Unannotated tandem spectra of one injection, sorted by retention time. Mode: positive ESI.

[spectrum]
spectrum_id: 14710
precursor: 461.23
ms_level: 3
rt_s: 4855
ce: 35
# mass/charge	norm. int.
154.826	0.267
173.185	0.405
177.329	0.072
180.091	0.076
194.069	0.115
194.961	0.092
208.141	0.126
209.282	0.099
246.221	0.296
263.292	0.129
264.290	1.000
280.126	0.072
289.274	0.109
295.485	0.278
307.380	0.520
318.462	0.065
322.369	0.149
342.251	0.150
405.126	0.210
417.041	0.132
418.361	0.477
443.343	0.233

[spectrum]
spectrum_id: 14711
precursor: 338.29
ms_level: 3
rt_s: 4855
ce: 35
# mass/charge	norm. int.
112.100	0.401
112.841	0.365
121.216	0.282
122.909	0.316
135.200	0.345
140.037	0.651
146.089	1.000
146.973	0.375
165.123	0.317
168.271	0.275
178.885	0.240
190.322	0.662
222.151	0.315
308.485	0.459
320.628	0.288

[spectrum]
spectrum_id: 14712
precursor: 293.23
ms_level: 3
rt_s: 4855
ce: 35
# mass/charge	norm. int.
98.890	0.270
110.955	0.190
125.104	0.086
137.042	0.172
153.101	0.132
177.145	0.122
181.039	0.133
183.293	0.218
197.283	0.137
209.280	0.183
217.303	0.266
233.055	0.271
251.379	0.738
274.793	0.970
275.464	1.000

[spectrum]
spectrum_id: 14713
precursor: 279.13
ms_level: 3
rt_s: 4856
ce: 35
# mass/charge	norm. int.
84.684	0.128
105.103	0.550
117.139	0.188
120.980	0.978
123.193	0.151
133.177	0.160
135.019	0.273
136.873	0.576
138.980	1.000
158.683	0.157
165.180	0.205
183.050	0.495
195.209	0.303
201.428	0.211
219.383	0.217
221.175	0.464
233.311	0.348
235.384	0.287
237.246	0.504
243.187	0.321
251.067	0.305
261.275	0.761

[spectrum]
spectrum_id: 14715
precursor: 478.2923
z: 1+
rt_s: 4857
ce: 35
# mass/charge	norm. int.
287.207	0.030
337.342	0.118
338.290	0.675
417.420	0.029
418.290	0.041
433.058	0.027
461.153	1.000

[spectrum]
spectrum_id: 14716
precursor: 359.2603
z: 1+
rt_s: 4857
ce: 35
# mass/charge	norm. int.
161.054	0.040
177.212	0.027
191.144	0.048
197.076	0.030
251.274	0.278
253.229	0.041
255.280	0.025
265.208	0.078
269.323	0.034
307.675	0.027
314.143	0.029
315.358	0.030
341.227	1.000

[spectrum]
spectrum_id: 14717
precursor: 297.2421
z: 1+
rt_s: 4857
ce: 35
# mass/charge	norm. int.
108.900	0.023
163.014	0.027
169.115	0.081
183.038	0.038
193.241	0.021
195.079	0.028
197.042	0.036
211.223	0.061
221.129	0.053
239.242	0.101
243.121	0.023
251.279	0.027
253.280	0.047
255.252	0.022
261.248	0.105
265.926	0.021
279.246	1.000
288.025	0.089

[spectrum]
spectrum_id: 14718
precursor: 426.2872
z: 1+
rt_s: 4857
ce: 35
# mass/charge	norm. int.
149.052	0.041
177.226	0.115
222.964	0.066
247.190	0.099
255.107	0.045
257.279	0.090
281.157	0.132
308.946	0.054
310.056	0.055
313.961	0.157
337.008	0.116
338.706	0.082
354.400	0.130
355.382	0.056
368.388	0.199
377.379	0.118
381.995	0.142
385.422	0.085
401.909	0.113
406.325	0.073
407.467	0.136
408.265	1.000

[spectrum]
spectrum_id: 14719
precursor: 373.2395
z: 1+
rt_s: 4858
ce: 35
# mass/charge	norm. int.
106.128	0.415
121.158	0.058
146.847	0.067
161.122	0.100
172.895	0.068
182.960	0.193
214.787	0.152
229.256	0.106
239.270	0.188
247.101	0.061
261.323	0.060
265.173	0.178
279.158	0.407
281.336	0.422
285.875	0.075
311.325	0.079
322.743	0.249
326.256	0.096
327.855	0.111
337.301	0.097
339.239	0.276
355.308	1.000

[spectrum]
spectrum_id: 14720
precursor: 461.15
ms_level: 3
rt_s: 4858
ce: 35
# mass/charge	norm. int.
150.479	0.437
175.522	0.143
246.142	0.367
263.106	0.587
264.292	0.831
307.565	0.226
371.573	0.283
418.270	0.882
443.437	1.000

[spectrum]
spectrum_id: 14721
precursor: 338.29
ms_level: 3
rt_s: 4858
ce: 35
# mass/charge	norm. int.
89.558	0.291
121.370	0.291
135.111	0.902
147.708	1.000
153.131	0.701

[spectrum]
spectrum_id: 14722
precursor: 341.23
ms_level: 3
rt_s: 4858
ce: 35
# mass/charge	norm. int.
108.924	0.034
134.880	0.119
145.009	0.148
151.381	0.057
158.980	0.036
170.057	0.067
173.051	0.040
184.960	0.226
187.290	0.125
188.985	0.051
203.287	0.024
205.504	0.057
226.910	0.038
233.226	0.460
251.363	0.407
259.013	0.055
294.943	0.033
299.446	0.125
305.166	0.121
323.361	1.000

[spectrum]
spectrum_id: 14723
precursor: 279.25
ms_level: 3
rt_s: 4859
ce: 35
# mass/charge	norm. int.
82.942	0.271
91.761	0.181
97.086	0.641
107.217	0.094
116.633	0.464
121.065	0.127
141.022	0.084
147.177	0.406
163.121	0.613
167.076	0.410
169.334	0.116
183.172	0.243
195.085	0.625
203.311	0.149
221.296	0.791
223.132	0.170
237.139	0.127
243.443	0.419
257.313	0.478
260.628	0.095
261.365	1.000

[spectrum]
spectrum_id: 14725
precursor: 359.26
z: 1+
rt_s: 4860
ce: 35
# mass/charge	norm. int.
251.244	0.157
265.235	0.021
299.299	0.028
316.346	0.029
323.167	0.029
341.299	1.000
342.256	0.023
344.237	0.106

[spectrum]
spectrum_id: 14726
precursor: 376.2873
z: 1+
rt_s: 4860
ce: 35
# mass/charge	norm. int.
175.073	0.032
178.834	0.093
247.124	0.056
305.301	0.045
319.806	0.029
327.022	0.124
332.263	0.102
341.270	1.000
346.092	0.147
347.324	0.035
358.042	0.250
359.139	0.751
361.213	0.070

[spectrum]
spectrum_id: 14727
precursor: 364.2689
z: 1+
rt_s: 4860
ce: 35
# mass/charge	norm. int.
125.135	0.292
136.883	0.293
138.861	0.067
163.206	0.105
165.129	0.110
167.027	0.146
168.095	0.155
202.035	0.094
203.208	0.415
207.166	0.057
215.104	0.082
279.193	0.273
283.236	0.187
297.306	0.098
305.298	0.890
311.088	0.062
315.325	0.437
318.733	0.103
329.038	0.295
332.930	0.189
346.121	1.000
346.852	0.148

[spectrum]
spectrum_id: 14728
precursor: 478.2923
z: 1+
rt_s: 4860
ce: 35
# mass/charge	norm. int.
251.178	0.020
262.849	0.037
306.992	0.029
331.368	0.021
337.402	0.120
338.308	0.642
374.997	0.025
399.416	0.040
405.687	0.022
416.191	0.027
418.196	0.026
430.297	0.031
434.532	0.026
460.403	0.193
461.318	1.000
469.857	0.042

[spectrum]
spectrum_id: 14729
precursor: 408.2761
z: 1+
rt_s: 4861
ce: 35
# mass/charge	norm. int.
128.949	0.250
136.997	0.183
160.882	0.092
177.186	0.339
259.311	0.123
265.134	0.116
270.729	0.076
283.219	0.090
314.363	0.201
323.684	0.305
341.166	0.925
357.061	0.098
367.255	0.223
373.058	0.450
377.212	0.397
391.023	1.000

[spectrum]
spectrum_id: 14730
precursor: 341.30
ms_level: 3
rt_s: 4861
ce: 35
# mass/charge	norm. int.
96.995	0.059
120.977	0.099
133.045	0.077
145.094	0.026
154.959	0.240
158.870	0.110
172.912	0.112
212.933	0.040
233.285	0.302
235.432	0.161
247.135	0.082
286.848	0.051
289.590	0.048
323.366	1.000

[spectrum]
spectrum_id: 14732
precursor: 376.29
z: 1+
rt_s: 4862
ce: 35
# mass/charge	norm. int.
141.098	0.113
168.842	0.034
177.088	0.041
198.941	0.041
221.090	0.098
225.117	0.033
240.996	0.031
243.203	0.145
247.124	0.049
260.241	0.067
262.221	0.057
279.924	0.025
291.274	0.073
304.282	0.078
309.198	0.152
323.192	0.065
327.263	0.307
340.407	0.335
341.275	0.521
345.100	0.088
349.383	0.056
358.906	1.000

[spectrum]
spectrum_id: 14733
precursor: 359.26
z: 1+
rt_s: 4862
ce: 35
# mass/charge	norm. int.
236.911	0.025
251.310	0.201
265.265	0.114
271.259	0.023
295.104	0.027
315.240	0.025
323.307	0.053
341.295	1.000

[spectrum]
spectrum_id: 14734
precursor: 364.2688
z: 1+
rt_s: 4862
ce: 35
# mass/charge	norm. int.
125.000	0.139
137.133	0.158
154.920	0.065
163.084	0.033
177.030	0.074
188.992	0.047
203.095	0.033
206.153	0.144
219.260	0.026
277.330	0.104
305.052	0.452
346.219	0.508
347.131	1.000
359.878	0.114

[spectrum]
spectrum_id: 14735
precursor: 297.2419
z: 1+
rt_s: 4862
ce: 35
# mass/charge	norm. int.
123.045	0.037
197.134	0.084
200.109	0.025
221.084	0.024
223.211	0.024
237.266	0.027
239.265	0.051
255.264	0.020
261.274	0.031
279.128	1.000
287.073	0.028
288.343	0.029

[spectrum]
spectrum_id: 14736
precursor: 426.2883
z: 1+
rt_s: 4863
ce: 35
# mass/charge	norm. int.
157.052	0.100
168.939	0.097
186.909	0.056
192.223	0.065
244.926	0.131
263.213	0.120
263.986	0.100
288.267	0.099
293.972	0.096
318.249	0.069
339.287	0.198
354.072	0.106
367.421	0.071
368.295	0.045
377.035	0.065
380.315	0.149
382.168	0.103
391.011	0.270
404.883	0.263
408.166	1.000
409.249	0.116
410.093	0.083

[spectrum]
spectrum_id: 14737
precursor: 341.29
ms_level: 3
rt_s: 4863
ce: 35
# mass/charge	norm. int.
106.940	0.385
121.043	0.172
173.099	0.381
251.535	0.404
323.116	1.000

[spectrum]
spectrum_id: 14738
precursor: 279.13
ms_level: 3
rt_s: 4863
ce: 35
# mass/charge	norm. int.
97.077	0.285
118.919	0.236
121.143	0.374
122.958	0.151
136.909	0.170
149.215	0.258
163.020	0.499
165.250	0.151
169.213	0.209
179.164	0.399
180.967	0.082
183.139	0.216
191.559	0.075
193.297	0.089
194.950	0.096
197.089	0.164
203.165	0.269
221.185	1.000
233.174	0.084
237.503	0.236
243.322	0.384
261.427	0.784

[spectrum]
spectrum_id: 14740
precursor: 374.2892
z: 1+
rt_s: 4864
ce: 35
# mass/charge	norm. int.
123.951	0.031
169.806	0.057
210.987	0.050
217.053	0.148
270.991	0.022
288.209	0.080
295.185	0.033
308.980	0.034
318.192	0.085
327.067	0.271
335.036	0.068
341.311	1.000
358.353	0.229
359.179	0.308

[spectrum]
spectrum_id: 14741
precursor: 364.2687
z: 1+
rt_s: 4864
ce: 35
# mass/charge	norm. int.
118.990	0.110
141.129	0.127
147.127	0.113
150.850	0.246
151.930	0.155
169.069	0.237
179.779	0.242
190.070	0.098
194.978	0.061
197.157	0.056
217.015	0.358
235.262	0.112
236.998	0.234
255.272	0.100
259.147	0.151
275.325	0.154
305.076	0.972
313.148	0.305
327.824	0.177
346.160	1.000
347.267	0.410

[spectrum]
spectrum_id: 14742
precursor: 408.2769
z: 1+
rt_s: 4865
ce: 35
# mass/charge	norm. int.
125.072	0.056
208.160	0.263
210.920	0.121
247.261	0.078
273.117	0.081
341.129	0.329
349.174	0.187
355.192	0.096
359.185	0.254
364.159	0.132
390.282	1.000
390.999	0.173

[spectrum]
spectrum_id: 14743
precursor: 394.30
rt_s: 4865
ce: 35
# mass/charge	norm. int.
144.943	0.138
179.175	0.110
187.101	0.142
224.256	0.341
237.072	0.270
243.117	0.138
245.098	0.256
259.058	0.101
281.943	0.097
303.069	0.146
305.108	0.081
323.356	0.065
327.025	0.288
341.342	0.418
353.415	0.310
359.038	0.369
363.091	0.106
376.231	0.954
377.345	1.000
385.446	0.354

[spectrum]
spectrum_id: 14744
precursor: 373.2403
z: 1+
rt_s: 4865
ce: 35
# mass/charge	norm. int.
117.079	0.068
159.063	0.090
169.184	0.063
173.008	0.253
183.037	0.119
187.029	0.097
211.096	0.050
221.234	0.077
251.070	0.072
265.252	0.268
279.283	0.518
281.221	0.284
283.208	0.079
285.132	0.108
305.025	0.060
313.265	0.055
319.249	0.146
329.339	0.110
337.180	0.176
354.707	0.168
355.363	1.000
363.448	0.080

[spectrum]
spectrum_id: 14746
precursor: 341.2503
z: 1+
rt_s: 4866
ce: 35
# mass/charge	norm. int.
247.228	0.055
323.282	1.000

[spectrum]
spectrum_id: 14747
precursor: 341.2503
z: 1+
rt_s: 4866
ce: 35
# mass/charge	norm. int.
307.160	0.073
312.105	0.031
325.316	1.000

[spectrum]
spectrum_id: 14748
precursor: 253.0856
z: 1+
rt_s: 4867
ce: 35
# mass/charge	norm. int.
97.065	0.071
113.145	0.064
118.874	0.061
135.095	0.095
143.157	0.102
151.016	0.642
169.206	0.076
171.091	0.078
175.060	0.055
179.030	0.091
180.928	0.053
189.146	0.059
191.171	0.062
193.201	0.073
197.077	0.068
207.002	0.200
211.259	0.143
217.200	0.187
225.170	0.062
235.028	1.000
238.195	0.170
243.907	0.071

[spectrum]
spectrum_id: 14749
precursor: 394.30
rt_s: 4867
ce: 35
# mass/charge	norm. int.
114.878	0.037
130.984	0.082
151.101	0.340
152.995	0.087
238.729	0.127
241.165	0.061
245.073	0.056
271.229	0.083
307.081	0.068
327.187	0.052
329.406	0.147
341.279	1.000
350.126	0.172
353.332	0.072
359.407	0.040
364.101	0.070
376.428	0.429
384.691	0.173

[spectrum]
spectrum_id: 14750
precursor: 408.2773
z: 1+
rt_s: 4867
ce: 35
# mass/charge	norm. int.
157.052	0.039
173.028	0.033
214.047	0.024
228.892	0.074
265.095	0.109
271.012	0.061
272.170	0.043
283.192	0.043
332.730	0.186
343.278	0.121
343.892	0.060
353.740	0.085
356.894	0.060
359.308	0.172
362.274	0.025
363.192	0.052
365.200	0.055
372.742	0.086
388.326	0.022
390.398	1.000
391.229	0.107

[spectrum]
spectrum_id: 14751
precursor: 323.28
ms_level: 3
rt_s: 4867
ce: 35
# mass/charge	norm. int.
103.060	0.122
107.173	0.224
120.741	0.172
130.723	0.098
135.014	0.145
143.044	0.116
149.145	0.131
158.825	0.097
165.184	0.150
182.999	0.162
185.238	0.299
197.135	0.113
204.710	0.172
217.301	0.202
222.742	0.151
225.219	0.228
241.546	0.133
245.337	0.126
247.186	0.595
277.381	0.133
295.475	0.105
305.354	1.000

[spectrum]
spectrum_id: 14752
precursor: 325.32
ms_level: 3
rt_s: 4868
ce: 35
# mass/charge	norm. int.
102.924	0.054
121.158	0.050
129.196	0.060
130.830	0.079
145.095	0.051
158.972	0.042
169.216	0.079
171.091	0.182
178.997	0.074
185.041	0.116
195.031	0.040
197.371	0.044
199.057	0.049
205.099	0.073
210.925	0.131
225.096	0.104
239.475	0.042
247.208	0.389
274.134	0.073
279.356	0.170
289.051	0.048
307.368	1.000

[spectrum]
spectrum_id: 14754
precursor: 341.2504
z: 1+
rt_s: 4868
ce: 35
# mass/charge	norm. int.
135.062	0.028
175.030	0.021
203.212	0.024
247.171	0.034
305.310	0.027
323.280	1.000

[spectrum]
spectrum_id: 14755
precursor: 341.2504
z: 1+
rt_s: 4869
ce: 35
# mass/charge	norm. int.
307.235	0.075
325.233	1.000

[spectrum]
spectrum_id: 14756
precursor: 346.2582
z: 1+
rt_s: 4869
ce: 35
# mass/charge	norm. int.
127.047	0.108
131.054	0.104
134.846	0.208
153.103	0.183
159.100	0.110
160.837	0.096
169.155	0.156
199.148	0.231
207.138	0.124
211.129	0.246
223.263	0.175
226.948	0.487
237.293	0.086
241.215	0.835
251.295	0.726
253.245	0.208
260.103	0.141
275.312	0.639
279.245	0.153
310.243	0.304
312.262	0.145
328.307	1.000

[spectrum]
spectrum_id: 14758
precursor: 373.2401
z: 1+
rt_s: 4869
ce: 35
# mass/charge	norm. int.
111.104	0.026
169.017	0.139
171.108	0.052
173.172	0.084
182.102	0.057
186.909	0.035
188.903	0.051
200.964	0.060
215.066	0.046
229.039	0.029
279.186	0.151
281.274	0.165
282.882	0.081
284.855	0.087
287.009	0.063
300.278	0.057
327.390	0.028
331.926	0.107
337.057	0.030
337.930	0.085
355.153	1.000
355.933	0.027

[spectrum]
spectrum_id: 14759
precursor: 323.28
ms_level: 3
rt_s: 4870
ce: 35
# mass/charge	norm. int.
109.026	0.060
121.092	0.062
135.176	0.100
159.339	0.064
169.139	0.078
171.059	0.078
175.120	0.041
181.146	0.057
183.103	0.181
199.081	0.039
213.019	0.047
219.091	0.071
222.960	0.156
227.009	0.060
239.124	0.039
245.275	0.178
247.318	0.046
263.101	0.038
267.453	0.146
287.253	0.136
295.190	0.141
305.357	1.000

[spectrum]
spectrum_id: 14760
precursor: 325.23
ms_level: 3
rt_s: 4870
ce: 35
# mass/charge	norm. int.
129.088	0.024
135.013	0.024
137.142	0.086
148.904	0.215
167.191	0.145
170.997	0.114
185.216	0.046
206.778	0.110
231.157	0.108
239.211	0.033
247.182	0.186
249.108	0.045
284.217	0.062
287.164	0.082
307.253	1.000

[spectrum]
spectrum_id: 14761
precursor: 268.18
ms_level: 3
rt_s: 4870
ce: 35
# mass/charge	norm. int.
212.089	1.000
252.193	0.043

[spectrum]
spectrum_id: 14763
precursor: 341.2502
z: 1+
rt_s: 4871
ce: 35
# mass/charge	norm. int.
149.051	0.021
247.301	0.043
323.270	1.000

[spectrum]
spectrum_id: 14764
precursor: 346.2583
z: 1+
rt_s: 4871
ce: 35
# mass/charge	norm. int.
109.029	0.113
140.993	0.168
151.119	0.124
177.154	0.169
179.192	0.182
182.947	0.252
193.204	0.173
197.063	0.115
199.026	0.116
211.136	0.230
245.816	0.106
250.739	0.106
253.066	0.100
269.018	0.113
287.038	0.147
293.223	0.179
297.211	0.157
305.155	0.151
310.845	0.359
315.249	0.160
328.203	1.000
329.149	0.396

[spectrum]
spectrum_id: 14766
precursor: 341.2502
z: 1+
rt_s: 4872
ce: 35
# mass/charge	norm. int.
185.077	0.021
307.290	0.050
325.324	1.000

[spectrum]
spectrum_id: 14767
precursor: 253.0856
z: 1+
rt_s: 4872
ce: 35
# mass/charge	norm. int.
94.911	0.120
121.030	0.111
127.001	0.094
138.017	0.104
139.128	0.115
151.085	0.800
153.077	0.099
157.098	0.091
167.124	0.082
174.930	0.156
176.985	0.083
178.856	0.128
191.137	0.112
193.194	0.366
207.168	0.314
211.111	0.401
217.085	0.769
235.296	1.000
235.988	0.072
238.053	0.455
239.071	0.089
244.107	0.162

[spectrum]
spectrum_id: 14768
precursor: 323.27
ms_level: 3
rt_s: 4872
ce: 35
# mass/charge	norm. int.
121.194	0.075
144.924	0.142
147.015	0.080
149.023	0.073
169.145	0.118
171.059	0.130
182.978	0.112
185.207	0.110
194.970	0.080
197.115	0.300
205.264	0.077
209.022	0.111
217.350	0.127
227.259	0.088
237.056	0.124
239.213	0.152
245.399	0.300
247.251	0.314
281.326	0.132
287.121	0.108
295.139	0.126
305.224	1.000

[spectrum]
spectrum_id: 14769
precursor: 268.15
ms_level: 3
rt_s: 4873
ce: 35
# mass/charge	norm. int.
212.106	1.000
252.078	0.055

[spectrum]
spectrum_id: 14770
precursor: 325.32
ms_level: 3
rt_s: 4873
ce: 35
# mass/charge	norm. int.
148.846	0.052
155.075	0.037
159.187	0.042
169.149	0.054
183.008	0.027
185.397	0.047
197.205	0.063
203.082	0.027
205.082	0.027
225.207	0.075
237.190	0.074
247.409	0.095
289.223	0.057
307.295	1.000

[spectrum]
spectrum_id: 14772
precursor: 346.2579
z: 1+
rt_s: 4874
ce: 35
# mass/charge	norm. int.
109.137	0.081
113.135	0.253
131.058	0.117
132.996	0.393
134.971	0.103
149.107	0.128
155.190	0.111
169.060	0.132
174.921	0.166
182.973	0.094
189.137	0.156
196.959	0.059
214.171	0.044
225.257	0.119
235.066	0.055
237.030	0.052
250.266	0.233
305.892	0.053
311.284	0.117
327.368	0.097
328.124	1.000
329.120	0.136

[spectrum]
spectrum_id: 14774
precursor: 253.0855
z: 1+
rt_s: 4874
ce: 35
# mass/charge	norm. int.
92.955	0.031
122.920	0.031
127.069	0.164
129.036	0.139
137.087	0.157
143.033	0.037
151.113	0.920
157.161	0.030
160.111	0.300
165.053	0.089
177.126	0.191
197.210	0.245
210.241	0.079
211.076	0.157
217.101	0.173
225.195	0.454
235.287	1.000
236.159	0.141
239.082	0.021

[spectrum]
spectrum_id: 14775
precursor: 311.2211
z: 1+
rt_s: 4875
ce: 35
# mass/charge	norm. int.
108.998	0.028
155.086	0.047
165.037	0.025
209.066	0.039
211.162	0.056
241.249	0.029
253.022	0.085
269.194	0.035
275.281	0.054
293.253	1.000

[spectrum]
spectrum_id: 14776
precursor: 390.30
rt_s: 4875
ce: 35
# mass/charge	norm. int.
271.277	0.028
340.689	0.024
341.363	1.000
355.301	0.099
359.014	0.139
373.136	0.028

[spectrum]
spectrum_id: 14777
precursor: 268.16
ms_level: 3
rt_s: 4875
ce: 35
# mass/charge	norm. int.
183.977	0.021
212.102	1.000
252.044	0.046

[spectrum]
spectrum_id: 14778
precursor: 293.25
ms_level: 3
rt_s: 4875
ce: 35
# mass/charge	norm. int.
109.095	0.068
120.867	0.064
123.109	0.066
135.047	0.077
141.270	0.176
152.880	0.068
175.088	0.076
178.838	0.062
180.999	0.147
196.898	0.075
208.925	0.184
209.553	0.083
211.239	0.161
215.239	0.119
217.315	0.199
235.120	0.893
247.226	0.191
250.904	0.474
251.525	0.129
257.326	0.610
274.615	0.195
275.328	1.000

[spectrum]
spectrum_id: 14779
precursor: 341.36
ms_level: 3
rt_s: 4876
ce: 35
# mass/charge	norm. int.
149.163	0.049
174.955	0.046
176.775	0.022
247.356	0.042
323.346	1.000

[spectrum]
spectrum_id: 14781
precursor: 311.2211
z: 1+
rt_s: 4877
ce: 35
# mass/charge	norm. int.
177.100	0.021
183.018	0.036
253.123	0.068
275.179	0.193
293.150	1.000

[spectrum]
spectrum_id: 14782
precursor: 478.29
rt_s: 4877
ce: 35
# mass/charge	norm. int.
192.889	0.040
397.397	0.088
431.445	0.122
460.225	1.000

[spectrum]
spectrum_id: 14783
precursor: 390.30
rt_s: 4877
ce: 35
# mass/charge	norm. int.
341.315	1.000
354.775	0.026
359.080	0.101
373.315	0.045

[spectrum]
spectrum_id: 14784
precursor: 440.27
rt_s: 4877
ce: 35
# mass/charge	norm. int.
143.046	0.167
146.940	0.066
152.908	0.128
161.212	0.107
173.118	0.275
210.982	0.106
227.163	0.149
239.277	0.099
245.262	0.077
247.067	0.159
256.095	0.092
280.006	0.326
305.048	0.126
333.403	0.155
335.158	0.358
353.232	0.087
365.952	0.117
386.905	0.095
396.467	0.142
404.703	0.217
422.145	1.000
423.190	0.059

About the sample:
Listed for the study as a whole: food metagenome, blank sample
Mass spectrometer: LTQ-FT (Thermo Fisher Scientific)
Sample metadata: organism: food metagenome; food: Liquid milk
Project: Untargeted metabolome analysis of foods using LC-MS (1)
